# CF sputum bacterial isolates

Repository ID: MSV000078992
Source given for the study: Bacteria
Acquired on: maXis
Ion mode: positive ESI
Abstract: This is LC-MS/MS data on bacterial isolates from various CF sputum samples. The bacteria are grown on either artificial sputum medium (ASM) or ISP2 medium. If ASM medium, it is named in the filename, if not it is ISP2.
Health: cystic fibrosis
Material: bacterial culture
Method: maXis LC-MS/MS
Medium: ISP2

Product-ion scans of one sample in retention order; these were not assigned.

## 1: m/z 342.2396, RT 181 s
strong (>30%): 159.0956 173.0903 208.1483 229.1478 265.1667
medium (5-30%): 197.1319 213.1555 230.1535 246.9794 313.1782

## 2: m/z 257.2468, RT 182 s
strong (>30%): 106.8689 159.0638 168.0580 175.0559 196.0558 209.0675 211.0825 241.0413
medium (5-30%): 200.1019 228.0830

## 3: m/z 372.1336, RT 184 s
strong (>30%): 120.0718 197.1180 210.0739 211.0823
medium (5-30%): 151.0832 155.1107 236.0939 296.1018 329.6997 372.1337

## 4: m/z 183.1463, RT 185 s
strong (>30%): 94.0581 116.0465 133.0774 143.0514 146.0583 154.0641 162.0496 166.9978 179.0529 181.0692

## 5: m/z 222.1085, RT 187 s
strong (>30%): 179.0533
medium (5-30%): 117.0452 123.0043 130.0218 152.0415 159.0604 162.0554 173.0902 199.0724 207.0817

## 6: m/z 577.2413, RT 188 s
strong (>30%): 228.0560 335.2681 375.0842 577.2346
medium (5-30%): 166.1000 205.1196 228.0890 427.2227 517.2391 525.3566

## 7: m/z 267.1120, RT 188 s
strong (>30%): 106.9738 115.0776 130.0604 143.0681 159.0629 172.0654 185.0779 186.0918 198.0856 212.0617

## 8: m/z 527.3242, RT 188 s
strong (>30%): 129.0956 173.0815 201.1209 211.1398 213.1561 260.8655 300.1518 329.1506 369.2120 381.2521

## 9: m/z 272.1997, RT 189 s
strong (>30%): 159.0619 172.0702 272.1981
medium (5-30%): 63.9874 135.1443 168.0753 183.0643 184.0704 226.1013 270.1833

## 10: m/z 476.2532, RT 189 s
strong (>30%): 120.0753 136.0688 151.0411 227.9690 262.1158 263.1199 343.0949 360.1606 406.9328 452.2403

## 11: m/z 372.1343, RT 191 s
strong (>30%): 188.1002 211.0811 344.9772
medium (5-30%): 114.1001 172.0294 183.8785 185.0115 212.0945 283.0711 369.0098

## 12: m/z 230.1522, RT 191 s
strong (>30%): 120.0414 159.0628
medium (5-30%): 61.0658 117.0476 118.9712 120.8887 134.0042 137.1502 185.0729 189.1306

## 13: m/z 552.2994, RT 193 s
strong (>30%): 265.0841 509.2847 552.2932
medium (5-30%): 213.1379 291.0602 292.0618 347.0972 410.2010 488.5663 510.2877

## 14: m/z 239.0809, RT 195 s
strong (>30%): 78.0627 121.0285 126.0483 172.0740 184.0710 185.0739 193.0698
medium (5-30%): 92.0428 120.0346 181.0590

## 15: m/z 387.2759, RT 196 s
strong (>30%): 205.1257
medium (5-30%): 178.1135 205.0741 206.1321 211.0836 223.0801 224.0861 235.1058 273.1572 367.1241

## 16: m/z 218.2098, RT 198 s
strong (>30%): 159.0624 172.0685 202.0261 216.1322
medium (5-30%): 119.0774 133.0475 143.0680 156.1753 160.0682 204.0153

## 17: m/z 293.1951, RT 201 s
strong (>30%): 90.8783 139.1260 160.0683 184.1077 194.0809 225.0612 230.0984 231.1067 239.1022 248.1120

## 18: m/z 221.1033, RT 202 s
strong (>30%): 51.9016 101.9452 120.0791 144.0741 169.9322 176.0080 179.0586 197.0704 203.0276 219.0870

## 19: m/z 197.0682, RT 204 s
strong (>30%): 158.0547 168.0630 169.0698 179.0543 184.0718 197.0656
medium (5-30%): 101.9412 127.0937 154.0616 170.0673

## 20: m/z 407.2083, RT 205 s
strong (>30%): 225.0586 226.0653 248.1260 262.1909 270.9188 290.0997 309.1525
medium (5-30%): 120.0738 223.0984 370.1183

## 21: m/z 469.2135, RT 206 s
strong (>30%): 267.0970 295.0916 321.0652 469.2080
medium (5-30%): 115.0839 157.1021 190.9845 279.0978 322.2171 421.1986

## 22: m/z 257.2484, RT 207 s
strong (>30%): 159.0620 175.0556 184.0691
medium (5-30%): 130.0565 133.0429 139.0556 147.0611 172.0683 173.0767 186.0479

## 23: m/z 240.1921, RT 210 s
strong (>30%): 159.0622 184.0692 185.0735 198.0602
medium (5-30%): 168.0691 172.0716 186.0849 198.0935 220.0686 231.9391

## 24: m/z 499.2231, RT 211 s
strong (>30%): 157.1046 201.0451 211.0789 228.1039 244.1648 289.0603 325.1052 338.1114 343.1260 436.1178

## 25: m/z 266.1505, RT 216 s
strong (>30%): 145.0692 151.0683 155.0584 159.0929 162.0507 170.0463 179.0549 183.0588 238.0234 251.0396

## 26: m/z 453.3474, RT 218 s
strong (>30%): 199.1791 227.1702 272.1959 288.0701
medium (5-30%): 215.1351 222.1752 227.1196 255.0338 380.1177 400.2136

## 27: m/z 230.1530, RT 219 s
strong (>30%): 159.0618 160.0649 230.1492
medium (5-30%): 75.9639 103.0491 131.0402 150.0187 184.0700 186.0864 212.9202

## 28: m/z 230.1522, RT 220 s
strong (>30%): 159.0618
medium (5-30%): 57.9576 91.0414 120.0361 130.0590 141.0216 160.0641 172.0762 213.1060 230.1517

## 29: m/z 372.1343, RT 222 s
strong (>30%): 210.0737 211.0809
medium (5-30%): 44.9078 130.0898 188.0630 212.0813 252.0773 275.9986 286.8960 357.1036

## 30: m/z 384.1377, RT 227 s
strong (>30%): 211.0803 223.0814 366.1203
medium (5-30%): 52.9998 183.0942 212.0839 224.0887 253.0952 282.9558 301.1136
